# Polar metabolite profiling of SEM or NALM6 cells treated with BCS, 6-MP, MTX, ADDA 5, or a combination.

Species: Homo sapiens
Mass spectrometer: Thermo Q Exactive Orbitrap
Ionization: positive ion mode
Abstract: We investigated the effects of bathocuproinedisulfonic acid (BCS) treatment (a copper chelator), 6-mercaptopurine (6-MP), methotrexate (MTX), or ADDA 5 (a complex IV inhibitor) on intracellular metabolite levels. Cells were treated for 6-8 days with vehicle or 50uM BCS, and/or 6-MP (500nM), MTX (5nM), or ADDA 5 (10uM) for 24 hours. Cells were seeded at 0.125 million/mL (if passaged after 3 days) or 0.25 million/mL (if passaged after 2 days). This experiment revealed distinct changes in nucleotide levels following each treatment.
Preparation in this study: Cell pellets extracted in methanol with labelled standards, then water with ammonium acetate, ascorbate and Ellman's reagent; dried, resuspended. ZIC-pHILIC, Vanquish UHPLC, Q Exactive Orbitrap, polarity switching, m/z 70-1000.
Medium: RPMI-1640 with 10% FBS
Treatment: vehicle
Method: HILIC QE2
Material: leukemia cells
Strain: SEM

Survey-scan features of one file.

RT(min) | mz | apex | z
10.00 | 413.064 | 4.7e5 | -
10.00 | 180.066 | 4.6e5 | -
10.00 | 398.082 | 4.1e5 | -
10.00 | 376.026 | 2.9e5 | -
10.00 | 146.165 | 2.2e5 | -
10.00 | 543.025 | 2.0e5 | -
10.00 | 194.085 | 1.9e5 | -
10.00 | 243.050 | 1.6e5 | -
10.00 | 113.071 | 1.4e5 | -
10.00 | 340.988 | 1.4e5 | -
10.00 | 378.068 | 1.4e5 | -
10.00 | 382.145 | 1.0e5 | -
10.02 | 173.021 | 8.2e5 | -
10.02 | 321.045 | 5.5e5 | -
10.02 | 602.156 | 5.3e5 | -
10.02 | 397.069 | 4.0e5 | -
10.02 | 279.082 | 3.1e5 | -
10.02 | 140.011 | 1.8e5 | -
10.02 | 953.152 | 1.7e5 | -
10.02 | 195.003 | 1.7e5 | -
10.02 | 328.124 | 1.5e5 | -
10.02 | 256.093 | 1.4e5 | -
10.02 | 232.093 | 1.2e5 | -
10.02 | 401.070 | 1.1e5 | -
10.02 | 350.088 | 1.1e5 | -
10.05 | 448.047 | 6.1e5 | -
10.05 | 499.063 | 6.0e5 | 1
10.05 | 158.154 | 5.1e5 | -
10.05 | 315.079 | 5.0e5 | -
10.05 | 431.075 | 3.6e5 | -
10.05 | 301.053 | 2.1e5 | -
10.05 | 132.121 | 2.1e5 | -
10.05 | 433.091 | 1.6e5 | -
10.07 | 280.136 | 4.4e5 | -
10.07 | 280.102 | 4.2e5 | -
10.07 | 277.055 | 3.3e5 | -
10.07 | 72.044 | 2.7e5 | -
10.07 | 187.024 | 2.1e5 | -
10.07 | 157.080 | 1.5e5 | -
10.07 | 190.050 | 1.5e5 | -
10.07 | 316.065 | 1.1e5 | -
10.07 | 151.096 | 1.1e5 | -
10.07 | 128.071 | 9.4e4 | -
10.10 | 162.055 | 3.1e5 | -
10.10 | 277.150 | 2.6e5 | -
10.10 | 247.092 | 2.3e5 | -
10.10 | 289.102 | 2.0e5 | -
10.10 | 335.058 | 1.8e5 | -
10.10 | 215.016 | 1.5e5 | -
10.10 | 445.977 | 1.4e5 | -
10.10 | 603.159 | 1.4e5 | -
10.10 | 229.081 | 1.4e5 | -
10.10 | 256.105 | 1.2e5 | -
10.10 | 157.134 | 1.2e5 | -
10.12 | 321.053 | 4.8e5 | -
10.12 | 391.134 | 3.4e5 | -
10.12 | 215.102 | 3.1e5 | -
10.12 | 489.114 | 2.5e5 | -
10.12 | 143.034 | 1.9e5 | -
10.12 | 178.123 | 1.8e5 | -
10.12 | 491.032 | 1.7e5 | -
10.12 | 117.102 | 1.4e5 | -
10.12 | 164.085 | 1.3e5 | -
10.12 | 149.057 | 1.3e5 | -
10.12 | 255.061 | 1.3e5 | -
10.15 | 205.082 | 1.1e6 | 1
10.15 | 245.113 | 9.8e5 | -
10.15 | 302.086 | 9.5e5 | -
10.15 | 450.018 | 3.7e5 | -
10.15 | 292.113 | 3.4e5 | -
10.15 | 273.119 | 1.8e5 | -
10.15 | 190.107 | 1.6e5 | -
10.15 | 169.078 | 1.5e5 | -
10.15 | 329.048 | 1.1e5 | -
10.17 | 238.092 | 2.3e5 | -
10.17 | 184.141 | 1.9e5 | -
10.17 | 965.097 | 1.8e5 | -
10.17 | 663.452 | 1.6e5 | -
10.17 | 118.065 | 1.4e5 | -
10.17 | 680.478 | 1.1e5 | -
10.19 | 773.151 | 5.7e5 | 1
10.19 | 166.082 | 3.4e5 | -
10.19 | 166.013 | 2.4e5 | -
10.19 | 166.057 | 2.3e5 | -
10.19 | 103.039 | 2.3e5 | -
10.19 | 642.032 | 2.0e5 | -
10.19 | 194.066 | 1.6e5 | -
10.19 | 327.007 | 1.4e5 | -
10.19 | 200.184 | 1.3e5 | -
10.19 | 302.097 | 1.2e5 | -
10.19 | 85.048 | 1.2e5 | -
10.19 | 212.164 | 1.2e5 | -
10.22 | 405.009 | 4.7e5 | -
10.22 | 85.028 | 3.6e5 | -
10.22 | 86.060 | 2.2e5 | -
10.22 | 153.066 | 2.0e5 | -
10.22 | 143.045 | 1.8e5 | -
10.22 | 292.102 | 1.8e5 | -
10.22 | 258.080 | 1.4e5 | -
10.22 | 181.060 | 1.3e5 | -
